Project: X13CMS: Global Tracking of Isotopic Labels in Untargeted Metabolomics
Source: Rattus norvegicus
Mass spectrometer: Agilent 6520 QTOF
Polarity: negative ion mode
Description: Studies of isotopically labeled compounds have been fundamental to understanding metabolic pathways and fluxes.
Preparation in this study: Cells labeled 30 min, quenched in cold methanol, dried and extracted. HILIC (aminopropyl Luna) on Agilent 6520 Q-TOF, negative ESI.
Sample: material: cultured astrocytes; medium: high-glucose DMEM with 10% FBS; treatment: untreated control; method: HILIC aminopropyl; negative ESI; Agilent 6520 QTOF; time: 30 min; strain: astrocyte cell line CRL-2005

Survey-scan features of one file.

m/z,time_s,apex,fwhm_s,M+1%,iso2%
738.297,89,2.3e4,6,34,-
731.272,90,7.2e4,7,43,17
447.130,90,3.3e4,8,22,-
697.285,91,8.9e5,7,38,8
698.403,91,2.0e5,7,42,-
695.304,91,1.2e5,8,39,-
734.386,91,6.8e4,6,46,43
761.407,91,3.8e4,7,-,-
777.401,91,2.9e4,8,60,22
681.288,91,1.2e4,8,51,-
714.405,92,1.6e5,7,48,14
730.400,92,1.5e5,7,51,15
758.430,92,5.9e4,6,52,30
750.381,92,5.1e4,7,46,43
744.410,92,3.1e4,6,60,-
762.399,92,2.9e4,8,36,19
793.397,92,2.0e4,8,60,22
712.390,92,1.6e4,6,53,-
728.388,92,1.4e4,7,50,-
746.395,93,1.1e5,7,47,15
766.376,93,3.6e4,8,48,43
774.425,93,3.2e4,6,57,-
524.271,93,2.9e4,8,33,-
782.372,93,2.2e4,6,45,52
776.411,93,1.3e4,5,-,-
993.588,94,7.2e4,7,60,21
540.266,94,4.8e4,8,34,-
157.122,94,3.1e4,6,-,-
790.421,94,3.1e4,7,54,24
336.324,94,3.0e4,5,-,-
242.174,94,2.0e4,6,-,-
1061.745,95,1.9e4,5,63,-
1119.785,95,1.1e4,4,-,-
205.158,96,4.5e5,6,15,-
945.663,96,2.9e4,6,58,-
311.292,96,2.8e4,5,-,-
329.044,96,2.5e4,6,-,-
1003.704,96,2.4e4,6,55,-
563.460,96,1.4e4,3,-,-
283.262,96,7.8e6,7,21,3
417.319,96,3.4e6,7,27,5
715.603,96,1.4e6,5,50,13
403.303,96,3.7e5,7,29,5
393.274,96,2.8e5,8,23,32
343.167,96,1.2e5,6,26,-
613.535,96,5.9e4,7,42,-
641.565,96,3.7e4,7,44,-
377.303,96,3.6e4,8,24,-
887.622,96,3.1e4,6,53,-
45.995,96,2.0e4,8,-,-
743.631,96,1.2e4,4,-,-
59.015,97,8.7e5,14,2,-
44.999,97,1.0e5,9,-,-
269.246,97,3.0e4,8,-,-
829.580,97,2.9e4,7,48,-
219.173,97,1.2e4,7,-,-
415.302,97,1.1e4,6,-,-
357.297,97,1.1e4,6,-,-
255.231,98,1.7e6,8,18,2
389.288,98,8.0e5,7,23,5
687.571,98,2.7e5,5,45,11
375.272,98,7.0e4,7,29,-
339.229,98,4.2e4,6,-,-
659.540,98,4.0e4,5,44,-
61.989,98,3.7e4,14,-,-
177.127,98,2.2e4,5,-,-
34.970,98,1.5e4,9,-,-
713.501,98,1.4e4,4,-,-
585.502,98,1.1e4,8,-,-
401.323,99,1.4e5,5,27,-
247.042,99,5.2e4,5,-,-
197.096,99,3.9e4,5,-,-
365.243,99,3.0e4,7,-,-
371.277,99,2.5e4,4,-,-
297.242,99,2.4e4,4,-,-
359.163,99,2.2e4,8,-,-
367.241,99,1.3e4,7,-,-
743.467,100,9.8e4,5,47,15
461.343,100,3.1e4,4,-,-
1049.484,100,3.0e4,7,65,26
437.296,100,2.4e4,4,-,-
815.521,100,1.7e4,4,-,-
91.033,100,1.6e4,7,-,-
279.122,101,7.8e5,5,16,3
827.394,101,7.4e5,4,52,16
413.194,101,6.3e5,6,26,5
473.213,101,5.1e5,6,27,7
771.499,101,3.4e5,6,49,14
149.095,101,1.5e5,6,12,-
145.050,101,1.5e5,5,7,-
431.330,101,6.6e4,6,30,-
115.039,101,5.7e4,5,-,-
85.029,101,4.8e4,5,-,-
459.198,101,4.4e4,6,33,-
373.292,101,4.4e4,5,24,-
449.170,101,3.4e4,6,29,37
133.065,101,3.2e4,6,12,-
219.100,101,3.1e4,5,-,-
433.314,101,2.6e4,5,-,-
97.029,101,2.4e4,6,-,-
299.256,101,1.9e4,5,-,-
491.350,101,1.4e4,5,-,-
845.531,101,1.2e4,4,-,-
127.040,101,1.2e4,6,-,-
497.177,101,1.1e4,5,-,-
237.090,102,9.1e4,5,18,-
457.183,102,5.9e4,5,27,-
162.055,102,3.8e4,5,-,-
60.994,102,3.8e4,6,-,-
288.065,102,2.3e4,6,-,-
128.071,102,1.7e4,5,-,-
159.045,102,1.5e4,5,-,-
249.111,102,1.5e4,5,-,-
799.367,102,1.4e4,4,-,-
843.388,102,1.3e4,6,54,-
385.176,103,1.4e5,4,23,4
445.195,103,4.9e4,4,25,-
355.165,103,4.1e4,4,21,-
429.188,104,1.4e5,6,26,9
149.059,104,8.0e4,7,10,4
285.098,104,1.7e4,13,18,-
209.069,104,1.2e4,28,-,-
165.040,105,3.1e4,4,-,-
489.208,105,2.1e4,7,32,-
233.044,106,2.4e5,4,-,-
173.024,106,1.8e5,4,-,-
235.070,106,2.4e4,4,-,-
219.029,106,2.0e4,4,-,-
123.050,106,1.7e4,7,-,-
135.046,106,1.7e4,8,-,-
181.085,106,1.7e4,4,-,-
159.137,106,1.5e4,5,-,-
142.032,106,1.4e4,4,-,-
93.034,106,1.3e4,5,-,-
227.109,106,1.2e4,4,-,-
153.019,106,1.2e4,4,-,-
894.578,106,1.1e4,3,61,-
145.122,107,5.9e4,7,-,-
126.995,107,2.5e4,4,-,-
868.565,107,2.2e4,4,50,-
307.209,107,2.1e4,4,-,-
866.552,107,1.8e4,4,50,-
870.577,107,1.7e4,4,52,-
134.060,107,1.6e4,4,-,-
253.085,107,1.2e4,8,-,-
109.040,107,1.2e4,5,-,-
846.578,108,3.9e4,5,48,16
842.551,108,2.1e4,4,49,-
844.573,108,2.0e4,5,-,-
239.105,108,1.5e4,7,-,-
146.024,109,5.1e5,4,9,-
251.128,109,7.9e4,4,15,-
818.552,109,5.1e4,5,48,98
209.116,109,2.8e4,4,-,-
117.048,109,1.4e4,5,-,-
816.557,109,1.1e4,4,60,-
792.530,110,7.9e4,6,46,-
97.039,110,2.5e4,4,-,-
790.534,110,2.4e4,7,52,-
144.045,110,2.0e4,3,-,-
235.170,110,1.2e4,6,-,-
117.090,110,1.1e4,4,-,-
582.341,111,1.5e5,4,30,-
178.086,111,7.6e4,3,-,-
604.320,111,5.0e4,4,36,-
191.127,111,3.9e4,5,-,-
417.152,111,3.2e4,4,-,-
75.045,111,2.2e4,11,-,-
233.153,111,1.8e4,4,-,-
754.289,111,1.8e4,4,-,-
761.536,111,1.8e4,4,-,-
73.030,111,1.8e4,44,-,-
190.143,111,1.8e4,3,-,-
630.335,111,1.5e4,4,36,-
341.278,111,1.5e4,5,-,-
437.263,111,1.5e4,4,-,-
1015.662,111,1.3e4,4,57,-
312.289,111,1.2e4,3,-,-
556.321,111,6.1e5,4,28,6
297.132,111,3.4e5,13,16,-
584.350,111,2.4e5,4,30,6
554.326,111,1.1e5,4,30,-
409.232,111,4.1e4,4,26,-
590.308,111,3.3e4,6,35,17
580.335,111,3.2e4,4,33,-
534.298,111,2.8e4,5,34,-
528.285,111,2.5e4,9,31,24
570.338,111,2.4e4,4,34,-
226.179,111,2.3e4,5,-,-
542.324,111,2.1e4,4,-,-
989.647,111,2.1e4,4,58,-
748.518,111,2.0e4,11,51,-
766.528,111,2.0e4,11,45,-
746.502,111,1.9e4,10,59,-
606.334,111,1.8e4,4,-,-
1017.677,111,1.7e4,4,59,-
628.323,111,1.7e4,4,46,-
149.000,111,1.7e4,8,-,-
540.327,111,1.6e4,4,35,-
435.249,111,1.6e4,4,-,-
568.344,111,1.5e4,4,38,-
163.061,111,1.5e4,11,18,-
722.504,111,1.5e4,10,44,29
618.338,111,1.3e4,5,40,-
451.324,112,1.8e4,23,-,-
484.300,112,1.8e4,7,32,-
819.544,112,1.1e4,8,-,-
281.246,114,2.7e4,20,22,-
227.198,115,1.2e4,50,20,-
167.064,115,1.1e4,44,-,-
253.215,117,1.5e4,23,19,-
91.023,119,2.2e4,16,-,-
77.970,119,1.4e4,41,-,-
514.320,120,1.7e4,25,30,-
103.075,120,1.7e4,13,9,-
154.946,122,1.8e4,40,-,-
225.160,122,1.4e4,16,-,-
165.054,123,2.0e4,8,14,-
473.275,123,1.8e4,19,36,10
172.957,124,1.1e5,41,-,-
478.288,125,1.6e4,22,-,-
149.060,125,1.2e4,32,-,-
313.127,126,1.6e4,20,21,-
500.274,126,1.4e4,27,-,-
173.956,126,1.2e4,40,-,-
285.045,127,1.2e4,37,-,-
388.152,128,4.0e4,16,28,7
174.955,128,1.1e4,41,-,-
351.217,129,1.6e4,39,25,-
151.039,131,1.8e4,7,13,-
121.040,132,3.3e5,16,7,-
41.999,132,2.3e4,18,-,-
133.086,133,2.0e4,34,-,-
211.132,143,1.1e4,8,15,-
134.046,149,3.9e4,21,-,-
125.034,150,2.2e4,20,9,-
296.080,150,1.3e4,24,-,-
140.985,151,4.1e4,20,8,6
375.271,151,2.6e4,21,24,-
293.176,151,2.6e4,18,18,-
44.999,152,2.0e5,22,2,1
403.303,152,1.7e5,21,24,5
271.083,152,3.1e4,26,17,7
257.068,152,2.5e4,18,15,-
342.085,152,1.9e4,12,-,-
281.105,152,1.8e4,204,20,-
554.338,156,1.3e4,18,31,-
165.077,157,4.6e4,30,11,-
356.100,157,1.2e4,16,-,-
155.000,158,1.0e5,170,-,-
339.197,161,1.1e5,29,-,-
340.200,164,2.4e4,30,-,-
417.318,165,4.7e5,9,25,4
389.287,165,7.5e4,11,24,4
393.273,165,1.2e4,7,-,-
285.098,166,2.3e4,211,-,-
473.213,166,2.1e4,13,30,-
265.145,173,4.3e4,21,-,-
325.181,177,2.1e5,24,20,7
59.015,186,7.9e5,401,-,-
111.019,188,8.3e4,22,-,-
243.026,188,2.0e4,52,-,-
267.070,188,1.5e4,49,13,-
311.166,189,2.3e5,22,19,7
60.018,189,1.9e4,378,-,-
135.029,189,1.2e4,52,-,-
161.044,190,2.3e4,54,9,-
151.060,202,4.0e4,38,8,-
113.020,202,1.6e4,61,-,-
297.150,203,9.4e4,22,20,7
90.011,203,1.3e4,13,-,-
91.040,204,1.8e4,39,-,-
112.051,210,2.2e5,45,-,-
113.051,219,1.5e4,49,-,-
285.268,243,4.3e4,36,-,-
283.262,247,1.8e6,37,20,-
567.530,248,1.3e4,24,-,-
405.318,249,2.0e4,36,-,-
379.248,250,3.3e4,37,25,11
263.095,254,1.2e4,140,19,-
243.060,255,2.3e4,41,-,-
281.246,256,8.0e4,31,21,-
111.019,257,2.8e4,42,-,-
187.006,261,7.8e4,18,9,6
181.070,263,1.2e5,54,8,2
121.050,264,1.2e5,54,6,-
165.075,265,3.1e4,60,-,-
93.009,265,2.0e4,16,-,-
269.246,266,2.3e4,35,-,-
377.287,267,2.8e4,18,23,-
135.970,267,1.3e4,20,-,-
279.230,271,1.2e4,32,-,-
172.987,274,2.5e4,18,-,-
539.498,274,1.1e4,38,39,-
512.471,277,1.4e4,22,-,-
351.217,278,6.1e4,30,23,-
613.534,278,1.2e4,29,44,-
255.231,279,3.5e6,32,18,2
511.468,280,3.9e4,21,-,-
253.215,281,2.0e4,34,-,-
337.232,282,1.3e4,34,-,-
188.985,290,1.8e4,15,-,-
435.292,293,7.9e4,53,27,5
241.215,295,2.0e4,33,21,-
241.072,300,2.2e4,17,-,-
215.031,303,7.6e4,102,8,-
463.323,304,5.8e4,22,28,7
217.030,307,2.6e4,105,-,-
447.130,313,3.4e4,32,23,-
153.016,314,3.1e4,83,-,-
482.171,314,2.2e4,32,-,-
627.191,315,2.0e4,32,-,-
227.199,316,5.2e4,31,-,-
256.057,323,2.6e4,73,-,-
449.153,333,1.5e4,46,-,-
151.060,334,6.5e4,84,-,-
211.078,341,1.4e4,82,-,-
283.076,344,2.8e4,67,13,-
280.101,349,1.8e4,89,-,-
220.081,354,3.9e4,90,-,-
199.168,357,1.2e4,28,-,-
181.069,360,5.5e5,119,-,-
141.016,360,3.5e4,214,-,-
182.072,363,3.9e4,86,21,-
201.036,363,1.5e4,113,-,-
400.142,364,2.1e4,93,22,-
84.951,369,1.1e4,19,-,-
82.954,370,3.2e4,21,-,-
126.904,371,2.8e4,16,-,-
321.078,376,2.1e4,44,-,-
212.088,384,1.3e4,29,-,-
351.176,389,1.4e4,34,-,-
209.065,392,1.5e4,111,-,-
241.084,397,2.5e4,168,-,-
168.065,399,2.8e5,28,10,-
348.127,399,4.4e4,28,-,-
463.323,399,2.8e4,146,-,-
150.051,399,2.1e4,45,-,-
132.037,399,1.2e4,151,-,-
883.525,399,1.1e4,12,-,-
885.539,400,1.5e4,27,-,-
361.125,403,6.9e4,154,-,-
125.023,403,2.2e4,159,-,-
95.013,404,2.6e4,159,-,-
291.042,404,2.3e4,22,-,-
110.975,405,2.7e5,24,-,-
79.958,405,1.3e4,15,-,-
87.009,406,6.2e4,155,-,-
90.028,408,6.9e4,159,-,-
120.038,410,5.1e4,150,-,-
207.011,410,1.2e4,13,-,-
157.036,411,7.8e5,36,6,-
114.028,411,4.1e4,127,-,-
42.000,411,2.6e4,37,-,-
517.090,414,2.2e4,33,-,-
337.087,414,9.6e4,36,13,-
97.006,414,1.5e4,33,-,-
861.541,417,1.1e4,16,-,-
539.135,422,1.2e4,46,-,-
61.989,439,1.2e6,22,-,-
244.061,439,3.7e4,24,-,-
242.050,440,8.4e5,22,8,-
146.965,440,1.4e4,9,-,-
129.055,446,4.7e5,14,-,-
309.117,446,2.3e5,13,-,-
157.121,446,1.9e4,26,-,-
313.161,449,2.6e4,87,-,-
283.161,449,1.9e4,58,-,-
249.061,451,1.3e4,20,-,-
312.157,452,2.4e5,87,-,-
332.130,452,1.1e4,51,-,-
130.087,453,2.0e6,131,8,1
310.149,456,5.9e6,119,15,-
72.018,470,1.2e4,159,-,-
240.079,471,7.9e4,153,-,-
217.030,471,1.1e4,243,-,-
107.034,472,1.3e5,148,-,-
162.048,472,6.2e4,152,-,-
144.037,472,2.6e4,157,-,-
101.024,475,3.4e5,156,5,-
149.044,475,1.6e5,156,-,-
179.055,476,8.7e6,150,-,-
119.035,476,1.1e6,153,-,-
161.045,476,9.3e5,151,-,-
143.034,476,3.6e5,156,-,-
163.049,476,1.3e4,153,-,-
89.025,476,1.9e6,163,-,-
85.029,476,3.9e4,155,-,-
192.048,476,2.2e4,31,-,-
113.024,477,4.4e5,157,-,-
513.151,477,1.5e5,27,27,11
299.096,477,6.5e4,135,-,-
333.089,477,5.5e4,29,22,-
359.117,478,1.7e6,138,-,-
71.014,478,3.3e5,163,-,-
321.079,478,2.6e4,92,-,-
115.039,479,7.1e4,21,-,-
295.101,479,3.9e4,19,-,-
225.060,479,3.3e4,151,-,-
180.059,480,6.8e5,148,-,-
